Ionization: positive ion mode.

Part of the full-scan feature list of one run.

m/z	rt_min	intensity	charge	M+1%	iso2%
165.989	12.33	1.4e1	-	-	-
100.954	12.34	5.5e0	-	-	-
224.986	12.34	5.1e0	-	-	-
518.358	12.34	4.1e0	-	-	-
497.337	12.35	2.5e1	-	-	-
130.965	12.35	1.3e1	-	-	-
313.905	12.36	7.1e0	-	-	-
113.015	12.37	2.5e1	-	-	-
115.964	12.39	1.9e1	-	-	-
135.118	12.39	4.1e0	-	-	-
101.013	12.41	6.9e0	-	-	-
145.923	12.42	7.1e0	-	-	-
109.516	12.42	5.1e0	-	-	-
112.811	12.42	4.1e0	-	-	-
140.997	12.43	2.9e1	-	-	-
115.967	12.43	2.5e1	-	-	-
241.886	12.43	2.1e1	-	-	-
254.913	12.44	5.1e0	-	-	-
128.954	12.45	2.0e1	-	-	-
126.964	12.45	5.1e0	-	-	-
243.885	12.46	1.4e1	-	-	-
415.227	12.48	5.1e0	-	-	-
145.957	12.49	1.7e1	-	-	-
335.262	12.49	1.0e1	-	-	-
109.965	12.49	6.0e0	-	-	-
144.977	12.50	9.1e0	-	-	-
100.012	12.52	1.8e1	-	-	-
101.506	12.52	1.0e1	-	-	-
301.150	12.52	1.0e1	-	-	-
125.967	12.52	8.8e0	-	-	-
355.273	12.52	4.1e0	-	-	-
156.958	12.52	4.1e0	-	-	-
524.301	12.53	7.1e0	-	-	-
138.963	12.53	5.1e0	-	-	-
286.917	12.53	4.7e0	-	-	-
115.964	12.55	2.5e1	-	-	-
140.960	12.55	1.8e1	-	-	-
114.020	12.56	1.2e1	-	-	-
424.349	12.56	8.8e0	-	-	-
495.412	12.57	7.1e0	-	-	-
102.510	12.57	7.1e0	-	-	-
113.017	12.58	2.8e1	-	-	-
111.977	12.58	9.5e0	-	-	-
102.034	12.58	4.1e0	-	-	-
114.073	12.58	4.1e0	-	-	-
110.018	12.59	3.1e1	-	-	-
142.993	12.60	1.1e1	-	-	-
150.025	12.60	6.1e0	-	-	-
147.951	12.60	5.1e0	-	-	-
241.890	12.61	2.1e1	-	-	-
166.985	12.61	5.1e0	-	-	-
145.958	12.62	2.0e1	-	-	-
144.986	12.62	1.3e1	-	-	-
100.963	12.62	7.1e0	-	-	-
109.517	12.62	5.1e0	-	-	-
335.260	12.63	1.2e1	-	-	-
114.015	12.63	6.1e0	-	-	-
113.013	12.63	2.1e1	-	-	-
101.507	12.64	1.0e1	-	-	-
205.075	12.64	5.1e0	-	-	-
149.026	12.65	2.5e1	-	-	-
340.363	12.65	2.5e1	-	-	-
101.070	12.65	1.6e1	-	-	-
183.965	12.66	7.3e0	-	-	-
163.991	12.66	7.1e0	-	-	-
241.884	12.67	2.5e1	-	-	-
142.991	12.67	1.5e1	-	-	-
140.964	12.67	1.4e1	-	-	-
245.885	12.67	1.1e1	-	-	-
130.010	12.67	6.1e0	-	-	-
201.003	12.67	5.1e0	-	-	-
112.099	12.67	5.1e0	-	-	-
145.930	12.68	1.0e1	-	-	-
496.417	12.68	9.1e0	-	-	-
130.967	12.68	1.5e1	-	-	-
128.950	12.68	1.3e1	-	-	-
274.856	12.68	6.1e0	-	-	-
110.518	12.68	5.4e0	-	-	-
286.911	12.69	6.1e0	-	-	-
153.950	12.70	5.1e0	-	-	-
114.015	12.71	1.4e1	-	-	-
111.520	12.72	3.9e1	-	-	-
141.958	12.72	3.6e1	-	-	-
115.968	12.72	2.8e1	-	-	-
113.018	12.73	2.3e1	-	-	-
158.003	12.73	1.5e1	-	-	-
142.990	12.74	1.5e1	-	-	-
130.971	12.74	1.1e1	-	-	-
489.263	12.74	7.1e0	-	-	-
112.117	12.75	4.7e0	-	-	-
111.522	12.76	4.5e1	-	-	-
158.961	12.76	4.1e1	-	-	-
341.369	12.76	1.1e1	-	-	-
114.973	12.76	8.4e0	-	-	-
563.187	12.76	5.1e0	-	-	-
182.965	12.77	3.4e1	-	-	-
112.961	12.78	5.3e0	-	-	-
430.317	12.79	9.1e0	-	-	-
101.506	12.79	8.4e0	-	-	-
115.966	12.79	2.9e1	-	-	-
313.913	12.79	1.1e1	-	-	-
130.014	12.79	6.1e0	-	-	-
385.292	12.80	2.0e1	-	-	-
158.008	12.80	7.1e0	-	-	-
482.398	12.80	5.1e0	-	-	-
138.982	12.81	1.3e1	-	-	-
125.969	12.81	8.1e0	-	-	-
100.014	12.82	1.6e1	-	-	-
149.023	12.82	1.1e1	-	-	-
101.968	12.82	5.1e0	-	-	-
108.955	12.82	4.5e0	-	-	-
363.315	12.83	1.6e1	-	-	-
101.015	12.83	8.1e0	-	-	-
531.271	12.83	5.1e0	-	-	-
243.888	12.84	3.0e1	-	-	-
113.015	12.84	3.0e1	-	-	-
140.996	12.85	3.1e1	-	-	-
424.365	12.85	1.4e1	-	-	-
469.404	12.85	7.1e0	-	-	-
340.360	12.85	4.5e1	-	-	-
158.965	12.85	4.2e1	-	-	-
223.989	12.85	2.2e1	-	-	-
429.319	12.86	2.8e1	-	-	-
241.888	12.86	2.0e1	-	-	-
102.125	12.86	6.1e0	-	-	-
224.996	12.87	5.1e0	-	-	-
243.892	12.89	2.9e1	-	-	-
140.953	12.89	1.1e1	-	-	-
178.992	12.89	7.8e0	-	-	-
286.895	12.89	6.1e0	-	-	-
110.021	12.90	2.8e1	-	-	-
125.965	12.91	9.2e0	-	-	-
110.518	12.91	4.1e0	-	-	-
186.974	12.92	3.4e1	-	-	-
111.928	12.92	5.1e0	-	-	-
243.886	12.93	2.2e1	-	-	-
159.977	12.93	8.1e0	-	-	-
128.954	12.94	1.3e1	-	-	-
241.889	12.95	2.9e1	-	-	-
570.457	12.95	7.1e0	-	-	-
169.977	12.95	6.1e0	-	-	-
149.025	12.96	1.0e1	-	-	-
259.890	12.96	5.3e0	-	-	-
101.960	12.96	5.1e0	-	-	-
722.500	12.96	4.1e0	-	-	-
110.019	12.97	3.2e1	-	-	-
142.992	12.97	1.7e1	-	-	-
153.962	12.97	1.2e1	-	-	-
178.989	12.97	1.1e1	-	-	-
100.962	12.98	6.1e0	-	-	-
141.967	12.99	4.2e1	-	-	-
125.970	12.99	1.1e1	-	-	-
102.505	12.99	7.1e0	-	-	-
186.977	13.00	2.7e1	-	-	-
114.016	13.00	6.1e0	-	-	-
391.288	13.00	4.1e0	-	-	-
137.957	13.01	5.3e0	-	-	-
140.998	13.01	3.2e1	-	-	-
144.982	13.01	1.2e1	-	-	-
435.252	13.01	7.1e0	-	-	-
147.944	13.01	5.9e0	-	-	-
115.967	13.02	2.7e1	-	-	-
117.962	13.02	1.2e1	-	-	-
165.987	13.03	1.7e1	-	-	-
590.414	13.03	5.1e0	-	-	-
113.965	13.04	3.5e1	-	-	-
126.972	13.04	5.1e0	-	-	-
145.958	13.05	2.1e1	-	-	-
100.013	13.05	1.3e1	-	-	-
128.952	13.06	1.3e1	-	-	-
183.962	13.06	6.1e0	-	-	-
493.173	13.06	4.1e0	-	-	-
509.275	13.07	1.1e1	-	-	-
101.507	13.08	1.2e1	-	-	-
103.961	13.08	4.1e0	-	-	-
199.985	13.09	7.1e0	-	-	-
244.879	13.09	6.7e0	-	-	-
113.018	13.10	2.9e1	-	-	-
223.994	13.11	2.2e1	-	-	-
101.073	13.11	1.5e1	-	-	-
102.091	13.11	4.9e0	-	-	-
340.361	13.12	3.5e1	-	-	-
141.961	13.12	2.8e1	-	-	-
117.958	13.12	1.2e1	-	-	-
130.005	13.12	8.1e0	-	-	-
114.015	13.12	7.1e0	-	-	-
140.994	13.12	3.0e1	-	-	-
284.917	13.12	1.7e1	-	-	-
385.312	13.12	5.1e0	-	-	-
160.976	13.13	5.1e0	-	-	-
147.947	13.14	7.7e0	-	-	-
100.012	13.15	1.6e1	-	-	-
185.981	13.15	6.0e0	-	-	-
223.983	13.17	2.5e1	-	-	-
113.014	13.17	2.5e1	-	-	-
101.506	13.17	1.3e1	-	-	-
338.336	13.17	6.1e0	-	-	-
178.993	13.17	7.8e0	-	-	-
149.027	13.17	7.3e0	-	-	-
256.918	13.17	7.1e0	-	-	-
340.366	13.18	2.9e1	-	-	-
241.879	13.18	2.2e1	-	-	-
113.513	13.18	5.1e0	-	-	-
243.887	13.21	3.1e1	-	-	-
165.989	13.21	2.3e1	-	-	-
263.241	13.21	7.1e0	-	-	-
429.297	13.21	4.1e0	-	-	-
270.085	13.23	8.0e0	-	-	-
141.977	13.23	4.4e1	-	-	-
101.511	13.23	1.2e1	-	-	-
302.986	13.23	1.1e1	-	-	-
100.014	13.25	1.8e1	-	-	-
245.885	13.25	1.5e1	-	-	-
100.963	13.25	8.1e0	-	-	-
112.114	13.25	5.1e0	-	-	-
154.971	13.27	1.9e1	-	-	-
128.949	13.27	1.0e1	-	-	-
102.501	13.27	4.1e0	-	-	-
483.285	13.28	3.3e1	-	-	-
144.982	13.28	1.2e1	-	-	-
312.264	13.28	4.4e1	-	-	-
115.963	13.28	2.0e1	-	-	-
466.258	13.28	1.5e1	-	-	-
156.995	13.28	1.4e1	-	-	-
338.275	13.28	9.1e0	-	-	-
130.965	13.28	8.1e0	-	-	-
126.960	13.28	5.2e0	-	-	-
110.016	13.29	2.2e1	-	-	-
142.989	13.29	1.7e1	-	-	-
271.099	13.29	1.2e1	-	-	-
290.606	13.30	1.8e1	2	39	-
101.507	13.30	1.0e1	-	-	-
102.127	13.30	8.1e0	-	-	-
114.016	13.30	8.1e0	-	-	-
302.980	13.31	1.9e1	-	-	-
291.613	13.31	8.1e0	-	-	-
146.984	13.31	6.1e0	-	-	-
270.098	13.32	2.4e1	-	-	-
117.962	13.32	1.0e1	-	-	-
160.984	13.33	4.1e0	-	-	-
145.956	13.34	2.9e1	-	-	-
274.850	13.34	6.1e0	-	-	-
158.961	13.36	3.0e1	-	-	-
186.978	13.37	4.0e1	-	-	-
539.190	13.37	3.4e1	-	-	-
483.274	13.37	3.3e1	-	-	-
125.970	13.37	1.1e1	-	-	-
304.969	13.37	1.0e1	-	-	-
466.263	13.38	2.4e1	-	-	-
154.966	13.38	1.6e1	-	-	-
537.173	13.38	1.4e1	-	-	-
270.598	13.38	6.1e0	-	-	-
335.254	13.38	5.1e0	-	-	-
112.520	13.39	3.4e1	-	-	-
243.884	13.39	2.8e1	-	-	-
101.071	13.39	1.7e1	-	-	-
256.919	13.39	1.5e1	-	-	-
144.989	13.39	1.1e1	-	-	-
101.504	13.40	1.0e1	-	-	-
491.274	13.40	9.7e0	-	-	-
113.967	13.41	2.2e1	-	-	-
161.972	13.41	6.4e0	-	-	-
160.978	13.41	5.1e0	-	-	-
178.997	13.42	1.1e1	-	-	-
302.980	13.45	1.3e1	-	-	-
117.954	13.45	1.3e1	-	-	-
244.889	13.45	7.1e0	-	-	-
113.518	13.45	6.1e0	-	-	-
641.099	13.45	5.1e0	-	-	-
354.931	13.45	5.1e0	-	-	-
448.262	13.45	1.6e1	-	-	-
101.014	13.45	9.1e0	-	-	-
140.993	13.46	3.3e1	-	-	-
443.339	13.46	8.1e0	-	-	-
447.245	13.47	3.7e1	-	-	-
539.189	13.48	3.4e1	-	-	-
270.092	13.48	1.9e1	-	-	-
183.964	13.48	1.1e1	-	-	-
114.019	13.49	1.1e1	-	-	-
185.985	13.49	7.1e0	-	-	-
110.018	13.50	2.6e1	-	-	-
223.988	13.50	2.6e1	-	-	-
215.888	13.50	6.1e0	-	-	-
149.023	13.50	7.3e0	-	-	-
158.966	13.51	2.6e1	-	-	-
114.970	13.51	5.1e0	-	-	-
124.961	13.52	8.1e0	-	-	-
147.943	13.53	4.1e0	-	-	-
182.967	13.54	3.3e1	-	-	-
199.172	13.54	4.1e0	-	-	-
140.996	13.56	4.4e1	-	-	-
539.189	13.56	2.8e1	-	-	-
137.968	13.56	1.2e1	-	-	-
102.127	13.56	7.5e0	-	-	-
186.975	13.56	3.8e1	-	-	-
101.071	13.56	1.7e1	-	-	-
117.955	13.56	9.6e0	-	-	-
147.943	13.56	4.1e0	-	-	-
241.889	13.57	2.0e1	-	-	-
111.121	13.57	5.1e0	-	-	-
142.993	13.58	2.0e1	-	-	-
117.960	13.58	1.4e1	-	-	-
114.016	13.58	7.1e0	-	-	-
115.967	13.61	2.8e1	-	-	-
483.267	13.61	2.3e1	-	-	-
113.967	13.63	2.2e1	-	-	-
144.989	13.63	1.2e1	-	-	-
540.179	13.63	9.1e0	-	-	-
286.900	13.63	8.7e0	-	-	-
304.975	13.63	7.1e0	-	-	-
140.999	13.64	4.0e1	-	-	-
509.286	13.64	7.3e0	-	-	-
156.991	13.65	9.2e0	-	-	-
113.515	13.65	7.4e0	-	-	-
182.964	13.67	3.5e1	-	-	-
126.971	13.68	7.1e0	-	-	-
795.552	13.68	6.1e0	-	-	-
186.975	13.69	3.5e1	-	-	-
158.964	13.69	2.6e1	-	-	-
142.991	13.69	2.4e1	-	-	-
165.985	13.69	1.7e1	-	-	-
417.248	13.71	1.5e1	-	-	-
100.960	13.71	8.1e0	-	-	-
244.880	13.71	8.1e0	-	-	-
115.965	13.72	2.9e1	-	-	-
102.131	13.72	1.2e1	-	-	-
114.017	13.72	6.7e0	-	-	-
241.886	13.72	2.4e1	-	-	-
154.971	13.72	2.1e1	-	-	-
284.917	13.72	1.9e1	-	-	-
336.329	13.72	1.0e1	-	-	-
447.255	13.73	2.8e1	-	-	-
256.925	13.73	1.3e1	-	-	-
223.993	13.74	3.2e1	-	-	-
505.255	13.74	1.8e1	-	-	-
113.967	13.74	1.6e1	-	-	-
141.983	13.75	3.9e1	-	-	-
101.510	13.75	1.3e1	-	-	-
137.966	13.75	1.0e1	-	-	-
102.507	13.76	4.1e0	-	-	-
243.886	13.77	4.5e1	-	-	-
140.996	13.77	4.4e1	-	-	-
158.962	13.77	2.0e1	-	-	-
138.980	13.77	1.2e1	-	-	-
117.958	13.78	1.1e1	-	-	-
702.550	13.78	9.1e0	-	-	-
263.230	13.78	6.1e0	-	-	-
144.983	13.78	1.3e1	-	-	-
391.821	13.78	4.1e0	-	-	-
188.979	13.79	7.1e0	-	-	-
112.101	13.79	4.1e0	-	-	-
114.016	13.80	1.0e1	-	-	-
125.960	13.80	7.0e0	-	-	-
291.886	13.81	9.9e0	-	-	-
408.362	13.82	9.3e0	-	-	-
128.963	13.82	7.6e0	-	-	-
140.467	13.82	5.1e0	-	-	-
186.983	13.83	3.4e1	-	-	-
241.884	13.83	2.7e1	-	-	-
115.963	13.83	2.4e1	-	-	-
364.337	13.83	9.1e0	-	-	-
112.081	13.83	4.1e0	-	-	-
112.961	13.85	6.8e0	-	-	-
113.967	13.87	1.9e1	-	-	-
102.129	13.87	1.1e1	-	-	-
125.970	13.87	8.1e0	-	-	-
145.959	13.88	3.2e1	-	-	-
526.416	13.88	8.3e0	-	-	-
100.012	13.89	2.1e1	-	-	-
137.964	13.89	1.1e1	-	-	-
115.968	13.89	2.4e1	-	-	-
487.358	13.89	1.0e1	-	-	-
101.008	13.89	9.1e0	-	-	-
110.020	13.90	2.1e1	-	-	-
707.492	13.92	1.0e1	-	-	-
604.593	13.92	7.1e0	-	-	-
117.965	13.93	1.0e1	-	-	-
378.350	13.93	7.9e0	-	-	-
103.955	13.93	5.2e0	-	-	-
663.467	13.94	8.1e0	-	-	-
158.964	13.94	1.9e1	-	-	-
101.962	13.94	9.1e0	-	-	-
246.887	13.94	6.1e0	-	-	-
142.992	13.95	2.1e1	-	-	-
354.930	13.95	9.1e0	-	-	-
241.888	13.96	1.8e1	-	-	-
100.956	13.96	8.3e0	-	-	-
171.155	13.96	4.1e0	-	-	-
117.959	13.97	1.0e1	-	-	-
258.902	13.97	1.0e1	-	-	-
102.126	13.97	7.0e0	-	-	-
128.952	13.98	7.1e0	-	-	-
113.016	13.99	3.6e1	-	-	-
245.880	13.99	2.1e1	-	-	-
540.443	13.99	8.1e0	-	-	-
834.631	13.99	5.1e0	-	-	-
101.507	14.00	1.4e1	-	-	-
100.962	14.00	7.1e0	-	-	-
182.965	14.01	3.8e1	-	-	-
110.021	14.01	1.9e1	-	-	-
